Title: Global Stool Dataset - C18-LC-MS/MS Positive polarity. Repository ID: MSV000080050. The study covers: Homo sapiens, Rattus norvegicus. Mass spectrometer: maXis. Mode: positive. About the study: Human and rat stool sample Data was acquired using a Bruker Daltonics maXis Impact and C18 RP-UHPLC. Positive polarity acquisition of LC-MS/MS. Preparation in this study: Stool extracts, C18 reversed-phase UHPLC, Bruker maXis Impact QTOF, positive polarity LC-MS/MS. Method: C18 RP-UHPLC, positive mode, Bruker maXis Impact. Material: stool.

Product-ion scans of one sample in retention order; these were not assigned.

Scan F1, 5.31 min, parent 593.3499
126.094 2
166.090 4
180.105 3
271.149 3
285.165 4
299.181 1
301.160 1
303.177 2
325.161 2
343.174 74
344.183 100
344.789 2
345.188 72
346.190 11
451.247 1
468.260 25
469.266 26
470.277 92
471.279 20
472.281 2
591.329 1
593.349 41

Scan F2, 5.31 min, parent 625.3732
180.105 5
289.159 3
301.160 15
302.164 4
303.172 2
329.157 8
330.161 2
343.173 19
344.180 41
345.183 10
373.182 2
450.244 2
466.242 5
467.248 3
468.260 100
469.263 31
470.267 7
500.285 2
593.347 61
594.350 25
595.351 6
625.371 2

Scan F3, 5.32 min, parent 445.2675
100.078 4
128.073 8
137.065 3
147.119 3
150.096 3
159.117 3
161.135 9
166.087 4
168.106 14
180.105 5
220.140 3
242.126 3
255.216 4
262.114 4
273.225 11
293.192 4
303.169 3
412.335 4
428.321 8
429.322 3
430.340 100
431.343 11

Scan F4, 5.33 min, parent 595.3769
126.094 9
166.090 18
167.093 2
178.090 3
180.106 10
285.167 4
303.177 7
327.178 3
343.174 14
344.182 48
345.193 81
345.804 3
346.194 41
347.195 6
468.261 5
469.268 6
470.284 100
470.994 6
471.283 85
472.283 13
593.349 9
595.370 77

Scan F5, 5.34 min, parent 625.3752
126.094 3
180.105 18
231.116 4
289.163 4
301.162 18
302.166 4
329.159 10
330.163 4
343.173 18
344.181 50
345.185 11
450.244 4
466.246 5
467.251 4
468.261 100
469.265 42
470.266 4
471.272 3
591.332 5
593.349 69
594.351 32
595.352 8

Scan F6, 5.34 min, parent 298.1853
124.078 16
126.095 55
134.100 15
148.078 13
152.074 40
160.079 24
166.090 86
178.090 29
180.106 43
198.120 24
211.128 35
212.136 35
213.143 46
225.144 40
226.150 19
227.159 15
269.135 12
270.141 14
271.150 20
272.158 28
285.167 100
286.169 25

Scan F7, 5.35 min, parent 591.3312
126.095 4
166.091 9
178.090 1
180.106 5
285.167 2
303.178 4
327.178 2
343.175 9
344.182 23
345.192 77
345.800 1
346.191 1
468.262 4
469.269 4
470.282 100
470.992 2
471.282 3

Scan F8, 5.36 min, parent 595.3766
126.094 11
166.090 19
167.093 2
178.090 3
180.106 10
285.166 3
303.177 7
327.177 3
343.173 4
344.180 14
345.192 82
345.803 4
346.193 42
347.195 5
468.261 2
469.266 2
470.283 100
470.994 5
471.282 85
472.282 13
593.347 3
595.369 76

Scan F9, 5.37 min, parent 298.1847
96.083 11
108.085 11
122.099 16
124.078 26
126.094 41
152.075 33
160.077 13
166.090 69
178.090 38
180.105 34
198.119 24
211.127 35
212.135 40
213.142 38
225.144 39
226.149 15
267.154 13
270.140 18
271.150 27
272.158 37
285.164 100
286.169 24

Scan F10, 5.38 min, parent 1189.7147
155.075 1
345.191 1
470.276 9
471.279 2
593.348 4
594.353 2
595.363 100
596.367 38
597.368 11
598.370 2

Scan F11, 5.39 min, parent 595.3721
126.094 7
166.090 14
178.089 2
180.105 7
285.164 3
300.189 3
303.177 4
327.177 3
343.172 3
344.180 11
345.191 79
345.802 2
346.193 33
347.194 4
468.258 2
469.265 2
470.281 100
470.991 3
471.281 77
472.281 11
593.346 3
595.367 76

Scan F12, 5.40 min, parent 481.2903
145.104 49
159.120 43
161.136 50
171.120 50
173.135 52
187.152 61
227.148 38
233.158 52
243.143 73
297.226 37
309.191 59
315.239 100
323.207 40
325.222 38
327.203 55
339.239 49
345.214 39
351.203 34
367.235 39
369.214 46
375.261 54
385.246 56

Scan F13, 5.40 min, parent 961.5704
315.239 49
327.202 19
339.239 13
345.213 13
351.203 13
357.250 20
367.233 13
369.215 29
375.261 73
376.264 19
385.246 22
387.225 35
403.256 25
405.235 22
409.246 16
411.262 13
427.258 26
445.269 57
446.272 19
463.278 18
481.290 100
482.293 22

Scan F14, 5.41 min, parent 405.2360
168.108 1
180.105 5
191.111 1
230.041 2
242.040 1
258.037 21
259.038 3
266.170 1
286.033 100
287.036 12
288.032 4
304.045 1
314.064 2
318.059 24
318.115 2
319.063 3
320.058 5
346.088 3
362.088 3
364.102 6
365.110 1
390.114 2

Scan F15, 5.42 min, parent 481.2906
145.104 57
159.120 49
161.136 44
171.120 49
173.136 58
185.136 40
187.152 70
227.147 40
231.142 38
233.158 51
243.143 72
297.227 43
303.166 38
309.191 69
315.238 100
323.207 38
327.203 63
339.239 61
351.203 39
369.213 49
375.260 61
385.244 51

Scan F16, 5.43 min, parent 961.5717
233.158 19
303.166 16
315.238 59
327.204 24
339.239 19
357.252 22
367.234 18
369.213 35
375.261 79
376.265 24
385.244 34
387.224 48
403.257 31
405.235 27
409.245 15
411.263 16
427.258 32
445.269 75
446.274 21
463.279 26
481.291 100
482.291 29

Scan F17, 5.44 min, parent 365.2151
99.053 4
110.100 4
126.095 7
134.098 4
137.064 4
138.095 4
158.094 4
162.094 20
167.088 4
169.114 4
180.105 100
181.108 11
187.073 5
187.106 4
189.137 4
222.116 7
239.119 4
240.129 49
241.125 5
246.186 4
305.191 6
339.201 5

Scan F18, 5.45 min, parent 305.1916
91.053 6
109.067 6
109.081 6
118.072 7
120.081 19
121.091 13
134.103 9
136.113 7
138.095 18
142.078 6
159.119 5
162.099 5
180.105 100
181.109 27
203.087 5
207.186 5
211.114 6
225.106 6
227.116 6
229.202 6
245.169 5
303.218 6

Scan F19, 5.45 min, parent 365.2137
117.071 7
126.094 8
127.040 6
134.098 7
137.058 11
145.108 7
151.076 7
162.094 15
168.109 9
180.105 100
181.108 12
194.126 7
196.124 7
222.115 12
223.126 10
240.128 37
241.132 6
253.131 6
262.121 6
305.189 13
307.201 7
363.198 6

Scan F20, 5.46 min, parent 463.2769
126.093 42
147.124 31
161.136 31
166.092 24
180.106 100
187.149 26
206.083 25
208.138 23
220.096 23
257.161 28
262.100 21
263.084 36
268.095 23
273.222 23
274.220 21
276.128 20
308.118 29
324.141 25
327.206 26
430.345 22
444.326 22
461.263 21

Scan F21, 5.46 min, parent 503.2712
126.094 18
138.094 13
152.074 11
160.078 20
166.088 17
168.104 17
178.087 13
180.105 63
185.132 10
191.073 11
192.113 13
206.120 18
210.123 18
211.122 14
236.097 14
237.105 11
266.163 10
312.154 11
331.122 12
365.163 11
429.206 30
503.270 100

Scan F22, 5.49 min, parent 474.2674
108.084 2
120.084 2
123.049 2
126.093 3
138.095 2
166.090 2
168.068 3
168.103 15
169.113 3
173.134 2
180.105 100
181.108 11
201.170 3
246.080 2
265.144 2
275.181 2
293.195 2
303.176 4
305.187 3
348.161 2
458.185 2
472.346 2

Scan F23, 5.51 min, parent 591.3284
126.094 3
166.090 5
180.106 3
285.166 1
299.182 1
300.190 2
303.177 2
327.178 1
343.173 9
344.181 20
345.190 63
346.189 1
466.245 1
468.259 3
469.266 3
470.277 100
471.277 2

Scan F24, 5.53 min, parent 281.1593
91.055 5
103.059 7
105.073 17
107.052 29
117.072 5
119.087 5
121.070 6
127.052 6
131.052 5
132.061 7
133.068 100
134.070 13
143.089 6
145.067 16
146.071 8
147.083 46
148.089 10
149.098 7
161.099 17
173.099 10
193.055 7
281.157 7

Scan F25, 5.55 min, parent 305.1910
117.071 11
120.085 16
121.093 10
122.103 8
124.078 14
129.073 9
134.066 6
134.099 11
138.094 15
144.085 6
145.090 6
147.073 7
157.102 8
162.095 9
169.105 12
180.105 100
181.109 13
189.095 6
239.184 10
245.169 10
257.193 9
261.135 6

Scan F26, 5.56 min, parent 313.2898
95.088 8
98.063 9
109.103 12
123.046 3
124.078 12
144.085 4
145.069 4
154.129 4
157.066 4
166.162 10
168.173 4
171.121 5
193.058 3
236.203 43
237.208 7
254.215 100
255.067 7
255.218 15
256.076 7
256.219 3
269.137 3
271.145 3

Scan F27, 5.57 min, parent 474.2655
108.081 4
121.102 3
126.094 3
135.045 4
138.057 3
138.094 7
139.041 3
150.096 6
163.043 4
168.105 20
169.105 4
180.104 100
181.108 15
182.059 3
189.096 3
246.120 3
261.087 3
279.138 3
293.191 4
294.197 3
305.190 3
416.175 3

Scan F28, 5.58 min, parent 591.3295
126.093 1
166.089 2
180.105 2
299.182 100
300.185 22
301.187 3
303.174 1
343.171 2
344.180 4
345.188 19
422.252 3
423.258 5
424.262 2
425.272 1
466.241 3
467.251 4
468.254 2
469.262 1
470.275 24
591.330 10

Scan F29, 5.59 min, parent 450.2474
126.093 3
128.073 12
140.109 2
156.103 3
161.137 3
180.104 2
250.114 5
251.122 3
255.215 3
265.137 2
266.142 2
273.225 4
307.150 3
310.136 8
311.139 2
325.161 100
326.164 26
327.166 3
430.340 59
431.343 26
432.345 5
450.249 6

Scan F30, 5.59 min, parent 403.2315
108.084 41
126.093 44
166.089 100
167.095 26
168.105 84
175.125 42
180.105 98
188.110 20
195.118 22
216.100 24
218.122 21
258.118 36
259.126 60
260.132 28
276.128 32
280.129 23
343.213 23
386.220 52
387.222 30
388.229 29
388.238 38
403.228 26

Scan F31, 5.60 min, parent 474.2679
108.083 3
126.094 7
137.057 3
139.043 3
150.092 4
156.105 3
168.104 16
169.106 2
180.065 2
180.105 100
181.109 15
197.132 3
224.104 2
275.183 3
290.154 3
303.173 3
305.189 5
345.148 3
346.158 4
347.169 3
348.140 3
471.291 4

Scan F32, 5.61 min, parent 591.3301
126.093 4
166.089 3
180.105 3
255.190 13
256.194 3
299.181 100
300.186 28
301.189 4
343.173 6
344.180 12
345.188 39
422.251 5
423.259 7
424.263 2
452.180 2
466.239 4
467.246 3
468.256 5
469.266 3
470.275 45
471.269 2
591.330 13

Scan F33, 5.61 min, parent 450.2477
110.074 4
126.094 6
128.073 16
156.080 3
161.134 4
164.072 3
180.105 5
237.105 3
250.113 6
251.122 6
255.214 4
265.139 4
273.228 4
310.137 8
325.161 100
326.163 24
327.166 5
429.327 13
430.340 78
431.342 21
432.347 5
450.246 8

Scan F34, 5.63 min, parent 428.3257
105.071 17
107.055 14
128.073 30
140.108 18
158.122 19
161.134 32
166.095 13
168.106 32
180.102 35
181.107 23
188.065 13
199.151 16
240.107 14
246.116 16
255.214 42
257.167 14
264.092 16
271.213 15
273.227 52
331.143 15
411.331 16
428.323 100

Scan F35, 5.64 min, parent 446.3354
119.087 2
128.073 22
129.076 2
140.111 4
145.101 2
156.104 6
161.135 8
164.071 2
168.106 2
179.109 2
180.105 3
253.199 2
255.216 4
264.130 3
271.209 6
272.216 2
273.226 9
325.161 8
428.325 100
429.328 28
430.339 40
431.343 11

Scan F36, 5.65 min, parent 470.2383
105.072 6
108.084 5
130.071 4
159.118 4
164.074 4
168.106 14
171.110 4
175.151 4
177.087 5
178.092 5
180.106 47
183.117 4
267.111 4
285.131 4
286.154 4
303.176 5
309.140 4
327.140 7
345.151 100
346.152 33
347.155 5
468.316 7

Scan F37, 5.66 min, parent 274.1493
105.072 9
112.078 4
115.057 33
116.060 4
119.052 4
123.047 20
124.049 3
133.067 20
143.052 25
144.055 3
147.047 29
148.051 3
151.102 11
152.109 12
161.062 33
162.065 5
171.047 23
172.051 3
189.058 100
190.061 15
191.064 2
274.150 21

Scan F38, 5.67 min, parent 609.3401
124.078 7
164.075 3
168.105 3
180.105 100
181.108 14
182.086 3
299.181 4
300.188 4
301.161 4
303.175 52
304.179 10
315.140 8
316.142 4
317.156 31
318.156 7
347.167 4
464.233 3
468.254 3
482.240 5
484.255 4
607.333 3
609.338 3

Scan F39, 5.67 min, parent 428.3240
105.073 32
107.086 37
133.101 33
134.098 46
135.085 27
137.059 30
158.096 36
161.133 70
168.106 65
168.143 31
180.107 39
181.104 27
198.154 26
255.215 40
257.169 87
259.173 30
273.229 73
306.098 58
345.202 29
412.323 30
426.307 33
428.327 100

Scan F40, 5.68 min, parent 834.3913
155.074 5
156.075 2
159.074 2
168.105 3
180.105 100
181.051 2
181.108 11
199.103 2
269.099 2
275.183 2
293.190 2
305.191 9
306.196 3
405.123 2
414.142 2
530.203 15
531.204 4
532.205 3
677.337 2
719.612 2
832.319 2
834.387 2

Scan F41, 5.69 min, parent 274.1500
101.049 4
105.039 4
105.071 6
112.080 5
115.057 28
119.054 7
122.097 4
123.047 37
133.068 19
134.073 4
143.053 18
147.047 33
150.097 6
151.101 12
152.110 15
161.064 22
162.069 6
171.049 28
189.058 100
190.062 17
224.139 4
274.148 22

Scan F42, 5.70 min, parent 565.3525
126.096 7
152.077 7
180.106 25
181.109 6
255.155 16
287.184 16
299.180 10
300.187 13
315.178 100
316.181 24
317.187 7
393.213 6
412.269 15
422.254 71
423.256 43
424.267 14
440.261 18
441.269 29
442.273 12
547.341 23
548.344 8
563.359 16

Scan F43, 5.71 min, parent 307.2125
105.073 3
107.077 3
108.084 4
109.091 3
110.099 2
119.089 3
121.093 1
122.101 82
123.104 7
126.095 7
136.116 5
147.084 1
164.111 17
165.096 2
180.106 1
182.123 100
183.126 11
184.128 1
220.139 2
247.187 15
248.190 3

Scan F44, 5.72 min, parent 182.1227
48.913 6
70.009 5
93.059 7
94.067 5
97.970 6
106.067 6
107.076 26
108.084 51
109.093 10
119.092 8
120.087 14
121.093 9
122.063 7
122.100 100
123.106 10
134.132 6
144.080 6
164.054 6
164.114 12
168.045 6
174.074 5
182.125 9

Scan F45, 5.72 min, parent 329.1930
122.101 9
146.077 5
148.077 15
149.068 4
159.022 4
164.110 5
170.105 5
182.125 14
186.089 4
211.089 5
213.096 4
218.051 6
220.071 10
224.063 6
227.115 6
238.081 12
242.085 4
256.092 5
257.096 4
268.231 5
291.115 6
329.192 100

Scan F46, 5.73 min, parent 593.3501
180.108 1
255.193 1
285.167 7
286.171 1
299.184 50
300.191 100
301.194 17
302.197 3
344.181 2
345.191 10
346.193 2
410.253 2
424.268 4
425.279 24
426.282 7
427.287 1
468.262 12
469.265 4
470.278 18
471.280 4
593.350 25

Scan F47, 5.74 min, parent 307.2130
105.073 2
107.076 3
108.084 4
109.091 3
110.099 3
119.089 2
121.093 2
122.101 79
123.104 8
126.095 6
136.116 4
147.084 1
164.111 16
165.096 3
180.106 1
182.123 100
183.126 10
247.187 14
248.189 2

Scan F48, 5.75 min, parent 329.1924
91.114 6
100.077 11
148.077 10
151.037 5
151.070 6
157.092 5
161.099 7
170.079 6
171.123 6
191.073 6
204.099 8
212.139 6
237.145 5
238.071 6
250.062 9
250.224 6
268.236 27
269.178 5
269.237 9
285.168 6
310.100 6
329.191 100

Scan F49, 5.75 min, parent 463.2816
99.047 67
135.081 55
137.062 71
157.105 49
169.105 68
171.120 51
180.106 100
181.111 48
187.115 62
201.131 49
225.133 52
251.150 47
255.146 52
255.209 53
266.108 54
273.230 60
287.175 49
296.177 57
338.140 57
341.250 51
403.261 53
444.323 95

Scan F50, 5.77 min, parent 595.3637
126.095 4
166.089 7
180.105 10
285.167 6
299.182 35
300.190 69
301.191 15
303.176 4
343.172 4
344.181 11
345.189 63
346.193 14
424.268 3
425.277 16
426.281 6
468.262 11
469.261 4
470.277 100
471.280 26
472.283 6
593.346 18
595.361 62

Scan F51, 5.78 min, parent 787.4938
126.093 7
155.075 5
156.076 4
168.102 8
180.107 27
182.120 60
183.122 10
208.102 4
222.125 5
247.183 21
248.191 7
289.196 4
293.194 4
305.188 5
307.209 100
308.211 19
309.225 6
472.252 6
480.255 5
481.227 5
483.185 5
493.225 4

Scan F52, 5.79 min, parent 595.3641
126.095 5
166.090 9
168.105 3
180.106 11
285.168 5
299.182 22
300.190 43
301.191 14
302.198 3
343.174 9
344.180 16
345.190 95
346.193 20
347.193 4
425.277 10
426.287 4
468.261 8
470.277 100
471.281 34
472.277 5
593.347 18
595.364 65

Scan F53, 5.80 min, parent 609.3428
124.079 6
126.096 3
138.099 2
166.090 3
180.106 100
181.109 14
182.085 3
182.121 9
293.189 2
301.159 3
303.178 45
304.180 9
305.190 5
307.208 8
315.140 2
317.156 9
319.175 3
347.167 3
357.192 2
358.198 3
359.204 4
484.262 2

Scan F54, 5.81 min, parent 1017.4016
111.046 43
138.060 57
147.070 23
155.075 93
156.085 24
168.069 22
180.107 86
186.078 24
193.087 23
204.092 100
205.116 24
241.080 22
243.091 40
249.137 21
289.164 25
293.196 39
303.179 72
304.191 32
305.198 36
420.171 22
506.211 35
631.338 29

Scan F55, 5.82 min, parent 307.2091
105.074 2
106.069 2
107.075 4
108.083 4
109.091 2
119.088 3
120.082 2
121.092 2
122.100 73
123.104 6
126.094 6
136.078 3
136.116 6
138.096 2
164.111 16
165.103 2
180.107 8
181.109 2
182.122 100
183.125 11
247.186 17
248.189 3

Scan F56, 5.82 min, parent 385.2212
126.095 5
146.104 4
147.087 4
151.077 5
157.105 5
158.100 13
167.075 10
180.103 4
181.089 5
184.116 4
185.140 4
201.117 10
203.109 4
204.111 4
213.169 6
217.118 5
224.150 4
260.134 100
261.137 26
262.144 7
299.205 5
385.219 4

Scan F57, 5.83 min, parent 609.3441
124.080 2
126.095 2
138.094 2
164.075 3
168.107 2
180.106 100
181.108 12
182.085 2
182.120 4
287.144 2
301.163 4
303.178 36
304.179 11
305.194 3
307.209 3
317.155 5
318.161 2
319.176 2
347.169 6
358.195 2
484.257 3
609.335 2

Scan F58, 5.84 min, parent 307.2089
105.072 3
107.078 2
108.084 6
109.092 4
110.100 2
119.087 2
120.083 3
121.092 2
122.100 78
123.103 8
124.076 2
126.095 7
136.116 6
164.110 17
165.096 3
180.106 11
181.105 3
182.121 100
183.123 11
247.185 18
248.190 3
307.210 2

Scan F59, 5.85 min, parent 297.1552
103.056 7
105.073 31
106.075 4
107.053 34
108.059 6
109.088 5
117.076 5
119.088 6
121.068 19
132.059 10
133.067 90
134.070 5
144.056 5
145.066 9
147.083 100
148.088 13
149.063 7
159.084 5
171.082 4
180.095 4
184.081 7
201.134 4

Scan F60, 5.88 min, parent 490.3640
107.089 7
135.084 51
147.083 21
147.120 12
149.101 15
159.120 7
161.136 41
162.138 6
168.107 9
180.105 14
255.216 45
256.219 10
271.209 8
273.227 100
274.232 26
383.304 13
395.302 13
412.330 44
413.333 17
443.327 20
444.331 10
472.348 12

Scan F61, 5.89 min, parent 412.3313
105.069 43
117.071 48
123.045 67
139.044 46
147.048 40
150.093 38
159.084 35
167.127 37
168.106 70
173.070 34
180.108 100
181.107 37
185.094 38
206.129 37
226.143 42
229.093 34
270.119 38
279.145 42
288.126 40
290.149 59
369.192 46
410.302 43

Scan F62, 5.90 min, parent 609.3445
124.079 5
138.094 1
164.074 3
166.089 1
168.106 1
180.107 100
181.110 11
182.085 4
182.113 1
287.145 2
303.178 37
304.180 10
305.186 1
317.159 3
319.169 1
347.165 1
359.207 2
484.261 4
485.267 1

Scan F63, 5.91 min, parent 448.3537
135.079 6
145.105 7
147.120 8
156.106 7
161.098 9
161.137 25
162.145 6
173.140 6
180.105 10
255.216 32
256.215 7
265.136 6
273.228 37
274.229 6
325.158 15
383.301 7
428.329 9
429.339 7
430.342 100
431.346 39
432.351 6
448.349 18
